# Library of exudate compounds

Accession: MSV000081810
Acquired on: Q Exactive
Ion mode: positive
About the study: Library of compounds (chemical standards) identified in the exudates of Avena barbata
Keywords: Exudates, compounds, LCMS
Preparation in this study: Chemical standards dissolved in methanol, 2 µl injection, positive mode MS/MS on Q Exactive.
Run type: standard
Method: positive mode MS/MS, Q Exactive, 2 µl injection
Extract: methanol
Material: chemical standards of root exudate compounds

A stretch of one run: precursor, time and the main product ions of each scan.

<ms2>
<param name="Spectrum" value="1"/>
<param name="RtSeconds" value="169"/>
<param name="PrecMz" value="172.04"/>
<mzs>72.0454 83.0865 89.0718 90.0752 101.0606 109.1021 172.0400</mzs>
<intensities>50 11 100 4 4 3 8</intensities>
</ms2>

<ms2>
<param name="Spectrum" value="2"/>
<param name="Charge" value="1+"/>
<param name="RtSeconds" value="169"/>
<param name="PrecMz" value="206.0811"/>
<mzs>116.0536 123.9647 127.0588 146.0606 149.0239 150.0271 160.0762 161.0798 206.0819</mzs>
<intensities>5 2 2 3 12 2 76 5 100</intensities>
</ms2>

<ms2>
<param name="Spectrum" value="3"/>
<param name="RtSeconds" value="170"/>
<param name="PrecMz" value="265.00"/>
<mzs>223.9776 237.9929 241.9882 256.0039</mzs>
<intensities>44 2 100 35</intensities>
</ms2>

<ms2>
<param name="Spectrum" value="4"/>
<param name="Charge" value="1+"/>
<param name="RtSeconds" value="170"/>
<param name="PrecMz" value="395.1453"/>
<mzs>80.0506 106.0660 126.0557 146.0607 150.0555 168.0661 192.0661 234.0776 341.1143 342.1171 359.1259 377.1356 378.1395 395.1470</mzs>
<intensities>5 13 15 21 19 59 18 7 34 3 13 100 11 5</intensities>
</ms2>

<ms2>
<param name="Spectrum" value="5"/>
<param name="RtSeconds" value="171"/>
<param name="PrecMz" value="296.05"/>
<mzs>59.0056 60.0243 87.0452 88.0765 184.0201 189.8714 240.0821 250.9884 269.0352 277.2155</mzs>
<intensities>4 3 8 20 100 4 42 32 23 5</intensities>
</ms2>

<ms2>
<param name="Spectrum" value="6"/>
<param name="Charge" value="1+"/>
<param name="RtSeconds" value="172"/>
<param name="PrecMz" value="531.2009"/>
<mzs>112.0878 141.1140 142.1172 391.0953 531.2019</mzs>
<intensities>2 100 3 49 20</intensities>
</ms2>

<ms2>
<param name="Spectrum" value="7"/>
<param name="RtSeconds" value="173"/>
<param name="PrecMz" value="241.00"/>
<mzs>103.0760 138.0029 196.9661 209.0603 213.9932 223.9777 232.0038</mzs>
<intensities>3 3 3 13 100 55 66</intensities>
</ms2>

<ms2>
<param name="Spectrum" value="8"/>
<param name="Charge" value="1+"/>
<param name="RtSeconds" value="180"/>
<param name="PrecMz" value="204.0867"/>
<mzs>57.0710 60.0454 62.9827 84.0453 102.0558 126.0556 127.0588 138.0556 144.0664 149.0238 162.0766 168.0661 186.0768 204.0868</mzs>
<intensities>2 5 2 20 2 100 2 4 5 23 4 3 29 8</intensities>
</ms2>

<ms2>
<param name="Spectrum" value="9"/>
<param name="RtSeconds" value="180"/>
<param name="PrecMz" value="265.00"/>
<mzs>196.9670 223.9775 237.9931 241.9882 256.0039</mzs>
<intensities>2 50 2 100 36</intensities>
</ms2>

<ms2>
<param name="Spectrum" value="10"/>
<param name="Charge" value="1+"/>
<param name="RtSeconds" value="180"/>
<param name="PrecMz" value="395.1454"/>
<mzs>80.0505 106.0659 126.0556 146.0606 150.0555 168.0662 192.0662 234.0771 341.1144 342.1159 359.1252 377.1356 378.1395 395.1419</mzs>
<intensities>7 19 15 20 21 73 25 11 39 5 10 100 13 4</intensities>
</ms2>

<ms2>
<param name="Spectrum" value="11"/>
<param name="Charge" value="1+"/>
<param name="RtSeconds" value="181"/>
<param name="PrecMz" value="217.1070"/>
<mzs>83.0501 89.0605 101.0606 111.0449 126.0555 129.0553 130.0328 147.0659 155.0709 168.0659 173.0816 199.0971 201.1136 217.1065</mzs>
<intensities>2 4 2 20 6 8 3 2 26 2 50 7 2 100</intensities>
</ms2>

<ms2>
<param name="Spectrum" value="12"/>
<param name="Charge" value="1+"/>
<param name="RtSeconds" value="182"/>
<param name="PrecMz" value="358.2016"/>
<mzs>135.0811 161.0964 191.1073 192.1102 358.2022</mzs>
<intensities>5 16 100 7 41</intensities>
</ms2>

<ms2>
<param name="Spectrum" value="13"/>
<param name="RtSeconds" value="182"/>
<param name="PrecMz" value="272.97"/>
<mzs>58.0662 71.0733 102.9912 159.8292 272.9706</mzs>
<intensities>2 1 1 1 100</intensities>
</ms2>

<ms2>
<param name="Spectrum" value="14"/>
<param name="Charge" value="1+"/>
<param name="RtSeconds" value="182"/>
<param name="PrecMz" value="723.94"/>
<mzs>79.0587 185.8548 212.8768 261.2720 308.0579 402.8827 464.9594 465.9521 472.5324 473.9591 696.9284</mzs>
<intensities>3 3 3 3 3 3 65 4 3 100 38</intensities>
</ms2>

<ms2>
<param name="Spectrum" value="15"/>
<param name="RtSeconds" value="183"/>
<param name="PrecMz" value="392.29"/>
<mzs>57.0710 71.0866 113.1330 126.0556 141.1139 142.1184 149.0239 150.0272 167.0345 168.0379 190.0504 232.0611 279.1596 375.1199</mzs>
<intensities>9 19 3 3 8 4 100 16 30 4 5 7 4 14</intensities>
</ms2>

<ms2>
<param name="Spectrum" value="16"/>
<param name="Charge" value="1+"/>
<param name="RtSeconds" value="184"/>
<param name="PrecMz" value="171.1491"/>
<mzs>72.0454 83.0865 89.0718 101.0603 125.0966 171.1498</mzs>
<intensities>20 6 47 2 1 100</intensities>
</ms2>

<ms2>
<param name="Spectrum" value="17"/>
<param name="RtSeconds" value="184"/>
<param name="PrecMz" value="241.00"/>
<mzs>58.9103 103.0758 105.0342 126.0557 162.0324 195.1231 204.0425 206.0395 209.0608 212.8756 213.9934 222.0544 223.9778 232.0040</mzs>
<intensities>3 4 4 15 7 4 23 6 15 5 100 13 65 71</intensities>
</ms2>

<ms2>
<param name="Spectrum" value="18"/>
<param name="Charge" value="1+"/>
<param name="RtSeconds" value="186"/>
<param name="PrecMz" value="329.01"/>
<mzs>98.9850 174.9929 176.9899 251.0007 252.9981 329.0060</mzs>
<intensities>100 40 18 8 14 4</intensities>
</ms2>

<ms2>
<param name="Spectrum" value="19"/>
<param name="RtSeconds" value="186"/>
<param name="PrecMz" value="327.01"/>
<mzs>98.9850 174.9929 251.0010 327.0084</mzs>
<intensities>100 69 30 3</intensities>
</ms2>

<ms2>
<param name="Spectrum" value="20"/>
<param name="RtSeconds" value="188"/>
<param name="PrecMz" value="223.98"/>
<mzs>147.0028 149.0237 164.0290 167.9951 177.0549 206.0404</mzs>
<intensities>10 100 58 8 50 43</intensities>
</ms2>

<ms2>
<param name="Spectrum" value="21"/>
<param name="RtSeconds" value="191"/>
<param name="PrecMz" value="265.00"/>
<mzs>223.9775 237.9931 241.9882 256.0038</mzs>
<intensities>47 2 100 33</intensities>
</ms2>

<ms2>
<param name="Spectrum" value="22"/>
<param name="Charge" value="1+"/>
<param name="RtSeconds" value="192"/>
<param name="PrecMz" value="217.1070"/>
<mzs>70.0030 74.0972 89.0607 101.0606 111.0449 126.0558 129.0551 130.0327 147.0663 155.0708 173.0815 199.0965 201.1114 217.1067</mzs>
<intensities>1 2 9 2 22 2 9 6 2 34 52 6 2 100</intensities>
</ms2>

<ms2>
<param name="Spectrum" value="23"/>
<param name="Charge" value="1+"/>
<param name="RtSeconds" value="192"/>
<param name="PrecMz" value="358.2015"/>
<mzs>135.0811 161.0964 191.1073 192.1105 358.2026</mzs>
<intensities>4 14 100 5 38</intensities>
</ms2>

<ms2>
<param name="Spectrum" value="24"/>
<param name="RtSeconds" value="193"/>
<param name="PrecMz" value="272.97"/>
<mzs>58.0662 158.0881 247.9258 272.9707</mzs>
<intensities>7 1 2 100</intensities>
</ms2>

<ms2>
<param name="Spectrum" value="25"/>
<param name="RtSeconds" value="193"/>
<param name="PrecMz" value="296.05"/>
<mzs>88.0765 114.9170 184.0200 240.0823 250.9877 269.0356 271.3337</mzs>
<intensities>17 4 100 52 29 19 4</intensities>
</ms2>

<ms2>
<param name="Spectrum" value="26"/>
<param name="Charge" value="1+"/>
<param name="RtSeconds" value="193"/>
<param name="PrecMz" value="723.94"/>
<mzs>93.0918 241.9886 356.9379 464.9585 465.9545 473.8936 473.9589 474.9528 696.9335</mzs>
<intensities>2 3 3 57 6 5 100 3 24</intensities>
</ms2>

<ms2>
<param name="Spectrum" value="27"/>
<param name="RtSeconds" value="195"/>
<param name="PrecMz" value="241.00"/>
<mzs>89.0602 123.8931 195.1234 209.0602 213.9934 223.1711 223.9777 232.0039</mzs>
<intensities>3 3 3 12 100 3 53 68</intensities>
</ms2>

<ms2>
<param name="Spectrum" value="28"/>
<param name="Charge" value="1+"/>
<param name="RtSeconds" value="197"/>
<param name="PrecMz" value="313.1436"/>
<mzs>91.0551 92.0583 149.0240 150.0275 205.0867 272.9705</mzs>
<intensities>100 4 52 4 4 33</intensities>
</ms2>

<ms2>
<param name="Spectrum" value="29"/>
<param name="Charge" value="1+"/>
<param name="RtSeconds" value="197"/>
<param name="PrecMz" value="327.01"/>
<mzs>98.9850 174.9929 251.0009 327.0094</mzs>
<intensities>100 51 22 3</intensities>
</ms2>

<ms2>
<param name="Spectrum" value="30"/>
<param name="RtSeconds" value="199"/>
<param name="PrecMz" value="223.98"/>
<mzs>73.9719 149.0241 150.0278 177.0548</mzs>
<intensities>5 100 9 54</intensities>
</ms2>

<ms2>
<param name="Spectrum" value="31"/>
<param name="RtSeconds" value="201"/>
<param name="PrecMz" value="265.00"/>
<mzs>223.9775 237.9935 241.9883 256.0039</mzs>
<intensities>45 2 100 32</intensities>
</ms2>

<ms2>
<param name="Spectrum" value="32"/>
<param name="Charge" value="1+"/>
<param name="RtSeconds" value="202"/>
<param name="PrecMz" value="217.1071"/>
<mzs>83.0500 89.0606 101.0606 111.0450 129.0552 130.0325 139.0170 147.0662 155.0711 173.0814 198.1075 199.0974 201.1127 217.1066</mzs>
<intensities>2 6 2 18 8 5 2 2 33 40 2 9 3 100</intensities>
</ms2>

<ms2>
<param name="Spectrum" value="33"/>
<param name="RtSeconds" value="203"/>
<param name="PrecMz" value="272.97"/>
<mzs>58.0663 98.8548 113.9426 117.0635 117.1331 123.1177 272.9706</mzs>
<intensities>5 1 1 1 1 1 100</intensities>
</ms2>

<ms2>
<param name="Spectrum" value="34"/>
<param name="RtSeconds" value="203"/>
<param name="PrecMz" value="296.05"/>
<mzs>49.9995 59.0502 65.8987 87.0446 88.0768 103.0766 110.0621 184.0199 193.0338 240.0825 241.0866 250.9890 269.0355</mzs>
<intensities>4 4 4 7 19 5 4 100 5 66 5 56 24</intensities>
</ms2>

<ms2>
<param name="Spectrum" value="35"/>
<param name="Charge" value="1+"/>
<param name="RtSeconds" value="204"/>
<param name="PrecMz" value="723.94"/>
<mzs>229.0211 241.9865 250.9899 322.6794 406.1853 446.9522 464.9586 465.9520 470.9496 473.9591 625.5319 629.5290 687.9302 696.9308</mzs>
<intensities>3 4 3 3 3 5 50 6 3 100 4 3 3 26</intensities>
</ms2>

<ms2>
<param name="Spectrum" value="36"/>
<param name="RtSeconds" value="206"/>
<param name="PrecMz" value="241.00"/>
<mzs>86.9134 89.0606 103.0396 103.0763 107.0302 139.9153 195.1232 209.0602 213.9929 223.9773 232.0037</mzs>
<intensities>2 5 5 4 2 3 4 14 100 53 60</intensities>
</ms2>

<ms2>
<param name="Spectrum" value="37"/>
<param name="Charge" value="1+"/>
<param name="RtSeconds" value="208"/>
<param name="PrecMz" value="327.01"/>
<mzs>98.9850 174.9928 251.0008 327.0085</mzs>
<intensities>100 55 19 3</intensities>
</ms2>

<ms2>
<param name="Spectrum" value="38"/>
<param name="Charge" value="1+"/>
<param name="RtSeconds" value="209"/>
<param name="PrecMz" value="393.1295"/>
<mzs>84.0453 109.0290 126.0554 138.0554 149.0238 168.0659 172.0397 190.0504 232.0610 315.0980 357.1089 375.1196 376.1229 393.1302</mzs>
<intensities>8 6 33 8 10 11 11 59 68 7 22 100 10 61</intensities>
</ms2>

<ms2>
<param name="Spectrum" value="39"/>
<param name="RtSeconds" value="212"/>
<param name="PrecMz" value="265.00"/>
<mzs>196.9665 223.9775 241.9881 256.0038</mzs>
<intensities>2 45 100 33</intensities>
</ms2>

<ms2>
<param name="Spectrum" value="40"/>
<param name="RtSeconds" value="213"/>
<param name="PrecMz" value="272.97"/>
<mzs>58.0662 203.0337 237.1851 245.0298 272.9704</mzs>
<intensities>6 2 2 2 100</intensities>
</ms2>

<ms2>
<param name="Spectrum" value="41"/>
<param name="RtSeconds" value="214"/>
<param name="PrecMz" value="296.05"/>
<mzs>59.0503 59.9807 75.9748 88.0765 100.9784 101.9550 184.0198 240.0823 250.9886 269.0345 293.9506</mzs>
<intensities>7 4 4 20 4 5 100 59 42 31 5</intensities>
</ms2>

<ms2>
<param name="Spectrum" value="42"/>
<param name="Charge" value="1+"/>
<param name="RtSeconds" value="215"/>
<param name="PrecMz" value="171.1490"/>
<mzs>55.0553 72.0454 83.0865 89.0718 101.0605 171.1497</mzs>
<intensities>2 20 3 46 2 100</intensities>
</ms2>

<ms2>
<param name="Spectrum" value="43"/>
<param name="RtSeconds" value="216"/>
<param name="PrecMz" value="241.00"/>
<mzs>70.9393 86.9886 89.0605 99.0621 139.9154 177.9834 195.1235 209.0616 213.9934 223.9778 232.0038</mzs>
<intensities>3 3 4 3 5 3 4 6 100 48 74</intensities>
</ms2>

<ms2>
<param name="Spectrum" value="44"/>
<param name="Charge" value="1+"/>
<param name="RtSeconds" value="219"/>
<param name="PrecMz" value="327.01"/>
<mzs>98.9849 174.9927 251.0006 327.0091</mzs>
<intensities>100 50 25 3</intensities>
</ms2>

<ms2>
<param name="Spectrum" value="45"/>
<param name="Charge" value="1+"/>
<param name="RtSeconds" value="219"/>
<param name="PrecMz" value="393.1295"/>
<mzs>84.0453 109.0291 126.0555 138.0553 149.0239 150.0272 168.0661 172.0398 190.0504 232.0610 357.1089 375.1197 376.1230 393.1302</mzs>
<intensities>8 7 35 8 16 8 11 11 64 73 20 100 11 64</intensities>
</ms2>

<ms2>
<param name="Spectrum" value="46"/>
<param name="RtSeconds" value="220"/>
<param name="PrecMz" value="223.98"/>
<mzs>52.0000 59.0505 139.9151 149.0238 150.0275 177.0548 178.0585 212.8828</mzs>
<intensities>5 5 6 100 10 54 11 6</intensities>
</ms2>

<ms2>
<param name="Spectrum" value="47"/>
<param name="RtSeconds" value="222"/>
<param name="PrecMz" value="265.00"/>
<mzs>196.9666 223.9774 237.9937 241.9880 256.0037</mzs>
<intensities>2 46 2 100 32</intensities>
</ms2>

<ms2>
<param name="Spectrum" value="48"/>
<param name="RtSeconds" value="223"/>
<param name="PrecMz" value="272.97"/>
<mzs>58.0662 110.9080 203.0323 207.8786 258.8578 272.9706</mzs>
<intensities>5 1 1 1 1 100</intensities>
</ms2>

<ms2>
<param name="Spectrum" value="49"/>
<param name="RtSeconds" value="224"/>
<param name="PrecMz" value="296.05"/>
<mzs>59.0503 87.0447 88.0766 184.0196 240.0828 250.9887 269.0350</mzs>
<intensities>8 4 22 100 57 42 27</intensities>
</ms2>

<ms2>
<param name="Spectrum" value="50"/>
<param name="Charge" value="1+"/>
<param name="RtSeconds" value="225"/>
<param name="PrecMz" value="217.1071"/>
<mzs>89.0605 101.0605 111.0448 116.1076 129.0553 130.0326 138.0556 155.0709 173.0815 174.0842 198.1081 199.0964 212.8784 217.1064</mzs>
<intensities>8 2 20 6 10 2 3 27 47 3 3 6 2 100</intensities>
</ms2>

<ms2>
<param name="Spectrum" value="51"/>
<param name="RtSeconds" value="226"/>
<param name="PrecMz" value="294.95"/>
<mzs>71.9038 78.9163 133.0499 157.0500 184.0199 203.0924 240.0826 250.9884 269.0363 294.9529</mzs>
<intensities>3 3 3 22 23 13 13 19 13 100</intensities>
</ms2>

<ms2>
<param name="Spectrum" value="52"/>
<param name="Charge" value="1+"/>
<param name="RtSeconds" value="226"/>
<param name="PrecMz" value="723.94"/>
<mzs>52.9749 65.9474 109.0336 166.0872 212.8708 248.2443 464.9582 465.9540 473.8953 473.9589 543.8574 696.9239 697.0326</mzs>
<intensities>3 3 3 3 3 4 59 6 4 100 3 22 4</intensities>
</ms2>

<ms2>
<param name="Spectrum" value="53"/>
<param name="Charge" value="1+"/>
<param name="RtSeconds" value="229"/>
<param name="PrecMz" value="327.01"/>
<mzs>98.9850 174.9928 251.0010 327.0095</mzs>
<intensities>100 52 23 3</intensities>
</ms2>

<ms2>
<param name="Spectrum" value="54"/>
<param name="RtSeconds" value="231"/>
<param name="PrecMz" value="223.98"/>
<mzs>58.9713 59.0500 89.0610 149.0239 150.0277 177.0553</mzs>
<intensities>6 5 8 100 8 40</intensities>
</ms2>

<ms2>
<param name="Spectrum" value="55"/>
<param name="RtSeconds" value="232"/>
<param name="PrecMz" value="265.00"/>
<mzs>196.9668 223.9775 237.9932 241.9882 256.0039</mzs>
<intensities>2 44 2 100 33</intensities>
</ms2>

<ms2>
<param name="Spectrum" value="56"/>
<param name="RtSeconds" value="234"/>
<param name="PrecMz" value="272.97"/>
<mzs>58.0662 77.9259 123.1175 203.0340 232.7906 272.9706</mzs>
<intensities>6 1 2 2 1 100</intensities>
</ms2>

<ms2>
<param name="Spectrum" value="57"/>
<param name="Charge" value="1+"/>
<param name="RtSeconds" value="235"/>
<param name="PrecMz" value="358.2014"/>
<mzs>135.0812 161.0968 191.1073 192.1105 358.2020</mzs>
<intensities>4 11 100 6 40</intensities>
</ms2>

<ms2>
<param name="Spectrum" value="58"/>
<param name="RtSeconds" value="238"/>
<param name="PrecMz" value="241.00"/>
<mzs>51.9777 65.9002 89.0606 90.0638 103.0761 209.0614 213.9931 223.9779 232.0041</mzs>
<intensities>3 3 5 4 6 8 100 59 63</intensities>
</ms2>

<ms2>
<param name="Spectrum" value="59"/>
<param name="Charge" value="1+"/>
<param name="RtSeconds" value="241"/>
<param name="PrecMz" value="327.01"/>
<mzs>98.9850 174.9928 251.0009 327.0083</mzs>
<intensities>100 60 23 3</intensities>
</ms2>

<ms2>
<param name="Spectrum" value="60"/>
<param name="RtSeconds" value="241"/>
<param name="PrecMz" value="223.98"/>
<mzs>73.0294 105.0981 139.9155 149.0238 150.0274 177.0557 223.9775</mzs>
<intensities>7 8 14 100 8 65 10</intensities>
</ms2>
